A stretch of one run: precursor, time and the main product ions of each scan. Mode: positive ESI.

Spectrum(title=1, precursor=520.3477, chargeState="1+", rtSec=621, peaks=[
    (60.0825, 14),
    (71.0747, 4),
    (81.0716, 3),
    (86.0983, 40),
    (104.1089, 69),
    (125.0018, 22),
    (184.0760, 80),
    (502.3365, 2),
    (520.3470, 100)
])

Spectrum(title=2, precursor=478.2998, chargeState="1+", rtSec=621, peaks=[
    (62.0618, 65),
    (67.0560, 49),
    (69.0716, 23),
    (81.0717, 52),
    (86.0983, 100),
    (95.0874, 40),
    (125.0019, 28),
    (163.0178, 30),
    (337.2784, 95),
    (460.2886, 94)
])

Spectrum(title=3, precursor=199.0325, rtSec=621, peaks=[
    (74.0982, 19),
    (78.9988, 9),
    (97.0095, 23),
    (106.9939, 41),
    (125.0045, 100),
    (128.9528, 11),
    (146.9635, 10),
    (148.0207, 14),
    (158.0052, 47),
    (176.0160, 35)
])

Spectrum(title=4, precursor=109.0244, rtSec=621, peaks=[
    (74.9994, 4),
    (77.0029, 8),
    (86.0083, 100),
    (87.0059, 30),
    (95.0136, 12),
    (96.0112, 5),
    (98.0153, 10),
    (109.0244, 5)
])

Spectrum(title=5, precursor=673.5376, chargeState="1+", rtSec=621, peaks=[
    (60.0825, 8),
    (71.0746, 3),
    (86.0983, 35),
    (104.1090, 3),
    (125.0018, 21),
    (184.0761, 100),
    (673.5370, 51)
])

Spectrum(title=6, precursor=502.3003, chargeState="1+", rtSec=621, peaks=[
    (62.0618, 13),
    (67.0560, 8),
    (79.0560, 6),
    (81.0716, 8),
    (86.0983, 14),
    (91.0561, 7),
    (95.0874, 6),
    (361.2786, 12),
    (484.2892, 16),
    (502.2951, 100)
])

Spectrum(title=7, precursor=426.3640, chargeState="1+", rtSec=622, peaks=[
    (60.0825, 12),
    (85.0303, 100),
    (426.3636, 78)
])

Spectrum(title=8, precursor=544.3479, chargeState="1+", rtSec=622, peaks=[
    (60.0825, 13),
    (71.0747, 4),
    (86.0983, 39),
    (104.1089, 64),
    (125.0018, 20),
    (184.0760, 70),
    (544.3472, 100)
])

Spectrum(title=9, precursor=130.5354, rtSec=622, peaks=[
    (56.0511, 9),
    (67.9365, 8),
    (78.9988, 11),
    (84.0463, 52),
    (84.0827, 69),
    (85.0087, 38),
    (94.0139, 8),
    (97.0095, 100),
    (108.0248, 32),
    (120.0255, 38)
])

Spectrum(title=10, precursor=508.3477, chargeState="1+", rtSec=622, peaks=[
    (60.0825, 15),
    (71.0747, 4),
    (86.0983, 41),
    (104.1090, 74),
    (125.0018, 22),
    (184.0761, 84),
    (490.3354, 3),
    (508.3471, 100)
])

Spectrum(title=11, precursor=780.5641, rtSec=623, peaks=[
    (60.0825, 8),
    (67.0560, 5),
    (71.0747, 5),
    (81.0717, 5),
    (86.0983, 46),
    (95.0875, 4),
    (125.0019, 18),
    (146.9839, 21),
    (184.0761, 78),
    (780.5630, 100)
])

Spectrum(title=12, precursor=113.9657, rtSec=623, peaks=[
    (68.0512, 34),
    (72.9389, 100),
    (86.0731, 47),
    (90.9496, 45),
    (91.0028, 34),
    (96.0825, 8),
    (100.0079, 12),
    (104.0836, 8),
    (108.9600, 8),
    (113.9654, 21)
])

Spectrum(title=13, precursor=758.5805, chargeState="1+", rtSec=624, peaks=[
    (60.0825, 8),
    (71.0747, 4),
    (86.0983, 38),
    (125.0019, 25),
    (184.0761, 100),
    (758.5795, 65)
])

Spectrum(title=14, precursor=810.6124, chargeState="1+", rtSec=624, peaks=[
    (60.0825, 9),
    (71.0747, 4),
    (86.0983, 39),
    (98.9860, 4),
    (125.0018, 25),
    (184.0760, 100),
    (810.6109, 58)
])

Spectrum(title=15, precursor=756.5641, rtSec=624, peaks=[
    (60.0824, 9),
    (71.0747, 4),
    (86.0983, 38),
    (104.1090, 4),
    (125.0018, 25),
    (184.0760, 100),
    (756.5630, 63)
])

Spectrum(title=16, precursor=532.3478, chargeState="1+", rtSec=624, peaks=[
    (60.0824, 12),
    (71.0748, 4),
    (86.0983, 38),
    (104.1089, 68),
    (125.0017, 17),
    (184.0760, 71),
    (532.3466, 100)
])

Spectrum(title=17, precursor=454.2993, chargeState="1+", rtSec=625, peaks=[
    (57.0351, 8),
    (57.0715, 24),
    (71.0873, 15),
    (81.0716, 6),
    (83.0873, 6),
    (85.1030, 9),
    (95.0874, 9),
    (109.1031, 5),
    (313.2779, 100),
    (454.2988, 22)
])

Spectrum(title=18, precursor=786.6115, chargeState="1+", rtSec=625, peaks=[
    (60.0824, 9),
    (71.0746, 4),
    (86.0982, 41),
    (98.9860, 3),
    (104.1089, 3),
    (125.0017, 23),
    (184.0760, 100),
    (786.6089, 65)
])

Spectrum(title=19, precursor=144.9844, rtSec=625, peaks=[
    (62.9307, 25),
    (71.0509, 7),
    (99.0459, 20),
    (103.9576, 6),
    (121.9681, 100),
    (127.0412, 5),
    (144.9842, 16)
])

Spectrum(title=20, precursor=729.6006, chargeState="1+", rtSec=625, peaks=[
    (60.0825, 9),
    (71.0747, 3),
    (86.0983, 37),
    (104.1088, 4),
    (125.0018, 22),
    (184.0760, 100),
    (729.6008, 52)
])

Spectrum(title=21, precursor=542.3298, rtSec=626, peaks=[
    (60.0825, 4),
    (67.0560, 3),
    (81.0716, 3),
    (86.0983, 18),
    (95.0874, 3),
    (104.1089, 61),
    (146.9838, 16),
    (337.2779, 5),
    (483.2546, 20),
    (542.3289, 100)
])

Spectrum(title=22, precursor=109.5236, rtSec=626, peaks=[
    (78.0005, 10),
    (86.0083, 6),
    (87.0059, 100),
    (96.0112, 13)
])

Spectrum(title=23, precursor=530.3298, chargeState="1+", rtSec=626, peaks=[
    (60.0825, 3),
    (69.0717, 3),
    (71.0747, 2),
    (72.0826, 5),
    (86.0983, 16),
    (104.1089, 54),
    (146.9839, 13),
    (325.2779, 7),
    (471.2549, 18),
    (530.3287, 100)
])

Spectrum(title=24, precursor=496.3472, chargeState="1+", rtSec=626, peaks=[
    (60.0825, 12),
    (71.0747, 4),
    (86.0983, 39),
    (104.1089, 41),
    (125.0018, 22),
    (184.0760, 100),
    (496.3466, 92)
])

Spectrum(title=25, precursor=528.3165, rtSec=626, peaks=[
    (62.0618, 11),
    (67.0560, 9),
    (79.0560, 7),
    (81.0717, 7),
    (91.0561, 7),
    (93.0718, 6),
    (105.0719, 4),
    (387.2943, 9),
    (510.3050, 13),
    (528.3158, 100)
])

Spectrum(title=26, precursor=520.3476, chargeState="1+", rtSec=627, peaks=[
    (60.0825, 15),
    (71.0748, 4),
    (81.0716, 2),
    (86.0983, 44),
    (104.1090, 73),
    (125.0018, 23),
    (184.0761, 81),
    (520.3472, 100)
])

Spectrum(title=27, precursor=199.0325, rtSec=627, peaks=[
    (74.0982, 18),
    (78.9988, 8),
    (97.0095, 23),
    (106.9939, 37),
    (125.0045, 100),
    (128.9528, 11),
    (146.9635, 10),
    (148.0207, 13),
    (158.0051, 41),
    (176.0160, 38)
])

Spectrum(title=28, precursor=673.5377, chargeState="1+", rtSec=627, peaks=[
    (60.0825, 9),
    (71.0747, 4),
    (86.0983, 38),
    (104.1089, 4),
    (125.0018, 25),
    (184.0760, 100),
    (673.5369, 48)
])

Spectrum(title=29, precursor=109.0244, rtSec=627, peaks=[
    (67.0557, 3),
    (74.9993, 6),
    (77.0028, 10),
    (78.0005, 4),
    (86.0082, 100),
    (87.0059, 43),
    (95.0136, 13),
    (96.0112, 5),
    (98.0155, 12),
    (109.0244, 6)
])

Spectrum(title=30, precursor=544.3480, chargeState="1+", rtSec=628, peaks=[
    (60.0825, 14),
    (71.0747, 5),
    (86.0983, 42),
    (104.1089, 69),
    (125.0018, 22),
    (184.0761, 75),
    (544.3473, 100)
])

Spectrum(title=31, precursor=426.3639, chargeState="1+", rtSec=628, peaks=[
    (60.0825, 11),
    (85.0303, 100),
    (426.3636, 81)
])

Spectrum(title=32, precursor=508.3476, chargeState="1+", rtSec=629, peaks=[
    (60.0825, 12),
    (71.0748, 3),
    (86.0983, 36),
    (104.1089, 64),
    (125.0018, 19),
    (184.0761, 70),
    (490.3362, 3),
    (508.3471, 100)
])

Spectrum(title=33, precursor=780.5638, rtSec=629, peaks=[
    (60.0825, 7),
    (67.0560, 5),
    (71.0747, 6),
    (81.0717, 6),
    (86.0983, 44),
    (95.0873, 4),
    (125.0018, 19),
    (146.9839, 20),
    (184.0760, 74),
    (780.5633, 100)
])

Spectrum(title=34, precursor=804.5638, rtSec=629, peaks=[
    (57.0716, 5),
    (67.0560, 5),
    (71.0748, 6),
    (81.0717, 5),
    (86.0983, 31),
    (91.0562, 4),
    (125.0018, 5),
    (146.9839, 28),
    (184.0761, 20),
    (804.5631, 100)
])

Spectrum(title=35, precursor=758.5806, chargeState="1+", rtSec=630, peaks=[
    (60.0825, 8),
    (71.0747, 4),
    (86.0983, 39),
    (98.9861, 3),
    (125.0018, 25),
    (184.0761, 100),
    (758.5797, 74)
])

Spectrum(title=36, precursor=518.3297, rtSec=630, peaks=[
    (57.0352, 4),
    (57.0716, 14),
    (71.0873, 9),
    (85.1031, 6),
    (86.0983, 20),
    (95.0874, 6),
    (146.9839, 39),
    (313.2780, 23),
    (459.2535, 4),
    (518.3292, 100)
])

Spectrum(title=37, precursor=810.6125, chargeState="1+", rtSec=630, peaks=[
    (60.0825, 9),
    (71.0747, 4),
    (86.0983, 42),
    (98.9860, 4),
    (104.1089, 3),
    (125.0018, 25),
    (184.0761, 100),
    (810.6107, 63)
])

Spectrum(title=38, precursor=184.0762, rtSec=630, peaks=[
    (60.0825, 12),
    (72.9389, 13),
    (86.0983, 55),
    (113.9656, 13),
    (114.9581, 7),
    (114.9676, 8),
    (116.9739, 12),
    (125.0019, 40),
    (160.9742, 8),
    (184.0760, 100)
])

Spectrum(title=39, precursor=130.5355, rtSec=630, peaks=[
    (56.0511, 11),
    (67.9367, 10),
    (78.9987, 10),
    (84.0463, 63),
    (84.0826, 100),
    (85.0087, 26),
    (88.0060, 9),
    (97.0096, 96),
    (108.0248, 27),
    (120.0255, 42)
])

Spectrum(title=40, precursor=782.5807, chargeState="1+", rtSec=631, peaks=[
    (60.0825, 9),
    (71.0747, 5),
    (86.0983, 43),
    (104.1089, 3),
    (125.0019, 24),
    (184.0761, 100),
    (782.5801, 59)
])

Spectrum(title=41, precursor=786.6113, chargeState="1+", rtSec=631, peaks=[
    (60.0825, 8),
    (71.0747, 4),
    (86.0983, 38),
    (98.9861, 3),
    (104.1089, 3),
    (125.0018, 24),
    (184.0761, 100),
    (185.0796, 3),
    (786.6089, 61)
])

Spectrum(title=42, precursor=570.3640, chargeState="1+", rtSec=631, peaks=[
    (60.0825, 15),
    (71.0747, 5),
    (86.0983, 45),
    (98.9861, 2),
    (104.1090, 71),
    (125.0019, 23),
    (184.0761, 81),
    (570.3635, 100)
])

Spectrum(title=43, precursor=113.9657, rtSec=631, peaks=[
    (68.0513, 53),
    (72.0461, 11),
    (72.9390, 100),
    (86.0616, 10),
    (86.0731, 70),
    (90.9496, 46),
    (91.0030, 34),
    (100.0076, 10),
    (104.0837, 11),
    (113.9658, 24)
])

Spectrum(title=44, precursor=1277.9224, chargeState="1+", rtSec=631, peaks=[
    (60.0825, 7),
    (71.0748, 5),
    (86.0983, 38),
    (98.9861, 4),
    (104.1089, 7),
    (125.0019, 21),
    (184.0761, 100),
    (1277.9193, 27)
])

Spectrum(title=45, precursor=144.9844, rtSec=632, peaks=[
    (62.9308, 25),
    (71.0510, 6),
    (99.0460, 23),
    (103.9573, 5),
    (121.9682, 100),
    (127.0410, 8),
    (144.9841, 21)
])

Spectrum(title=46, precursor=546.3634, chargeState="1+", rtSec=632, peaks=[
    (60.0825, 7),
    (71.0747, 3),
    (86.0983, 37),
    (104.1089, 5),
    (125.0018, 23),
    (184.0761, 100),
    (546.3630, 64)
])

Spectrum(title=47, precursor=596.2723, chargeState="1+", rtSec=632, peaks=[
    (58.0668, 14),
    (60.0825, 12),
    (86.0983, 50),
    (104.1090, 59),
    (184.0761, 12),
    (214.9433, 35),
    (256.0070, 11),
    (494.2406, 13),
    (550.2676, 29),
    (596.2713, 100)
])

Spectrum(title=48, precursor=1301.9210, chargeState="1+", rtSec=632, peaks=[
    (60.0825, 9),
    (71.0748, 6),
    (86.0983, 40),
    (98.9861, 3),
    (104.1090, 6),
    (125.0019, 22),
    (184.0761, 100),
    (1301.9202, 35)
])

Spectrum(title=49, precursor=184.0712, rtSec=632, peaks=[
    (60.0825, 23),
    (71.0746, 9),
    (72.9390, 11),
    (86.0983, 100),
    (98.9861, 9),
    (113.9658, 14),
    (114.9661, 8),
    (116.9737, 8),
    (125.0019, 78),
    (160.9746, 6)
])

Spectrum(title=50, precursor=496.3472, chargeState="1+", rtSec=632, peaks=[
    (60.0825, 7),
    (86.0983, 33),
    (125.0019, 20),
    (184.0761, 100),
    (496.3469, 65)
])

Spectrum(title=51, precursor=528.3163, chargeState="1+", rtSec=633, peaks=[
    (62.0618, 11),
    (67.0560, 10),
    (79.0560, 8),
    (81.0717, 8),
    (86.0984, 9),
    (91.0561, 8),
    (93.0719, 6),
    (387.2948, 9),
    (510.3049, 13),
    (528.3143, 100)
])

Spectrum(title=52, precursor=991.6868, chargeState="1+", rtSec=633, peaks=[
    (60.0825, 7),
    (86.0983, 29),
    (125.0019, 17),
    (184.0762, 100),
    (991.6862, 37)
])

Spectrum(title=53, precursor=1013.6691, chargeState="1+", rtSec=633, peaks=[
    (57.0716, 15),
    (71.0748, 7),
    (71.0873, 11),
    (85.1030, 6),
    (86.0983, 36),
    (95.0875, 6),
    (146.9839, 81),
    (313.2780, 39),
    (459.2545, 23),
    (1013.6683, 100)
])

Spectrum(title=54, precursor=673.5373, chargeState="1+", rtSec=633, peaks=[
    (60.0825, 8),
    (71.0747, 3),
    (86.0983, 34),
    (104.1090, 4),
    (125.0019, 24),
    (184.0761, 100),
    (673.5378, 50)
])

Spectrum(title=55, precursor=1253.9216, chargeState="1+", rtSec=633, peaks=[
    (60.0825, 7),
    (71.0747, 5),
    (86.0983, 35),
    (98.9861, 3),
    (104.1090, 6),
    (125.0019, 20),
    (184.0762, 100),
    (1253.9213, 32)
])

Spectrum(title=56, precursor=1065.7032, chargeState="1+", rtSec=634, peaks=[
    (60.0825, 11),
    (71.0748, 4),
    (86.0983, 37),
    (104.1090, 32),
    (125.0019, 21),
    (184.0762, 100),
    (1065.7032, 51)
])

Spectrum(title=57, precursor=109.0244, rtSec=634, peaks=[
    (74.9995, 5),
    (77.0029, 8),
    (86.0083, 100),
    (87.0059, 29),
    (95.0137, 13),
    (96.0112, 4),
    (98.0155, 13),
    (109.0242, 6)
])

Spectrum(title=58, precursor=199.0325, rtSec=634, peaks=[
    (55.9361, 8),
    (74.0983, 20),
    (97.0096, 21),
    (106.9940, 33),
    (125.0046, 100),
    (128.9529, 10),
    (146.9635, 9),
    (148.0208, 14),
    (158.0053, 41),
    (176.0161, 37)
])

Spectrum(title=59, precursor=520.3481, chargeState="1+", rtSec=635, peaks=[
    (60.0825, 15),
    (67.0561, 3),
    (71.0747, 4),
    (81.0719, 3),
    (86.0983, 47),
    (104.1090, 67),
    (125.0019, 23),
    (184.0762, 83),
    (502.3357, 3),
    (520.3470, 100)
])

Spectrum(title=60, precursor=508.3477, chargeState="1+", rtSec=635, peaks=[
    (60.0825, 14),
    (71.0748, 5),
    (86.0983, 43),
    (104.1090, 65),
    (125.0019, 23),
    (184.0761, 86),
    (490.3360, 3),
    (508.3472, 100)
])

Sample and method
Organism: Homo sapiens
Study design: Human samples measured on a Q Exactive instrument, with pooled QC and blank runs.
Sample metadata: method: Q Exactive
Title: data grenoble-08-06-2020-blabla
Keywords: chu
Accession: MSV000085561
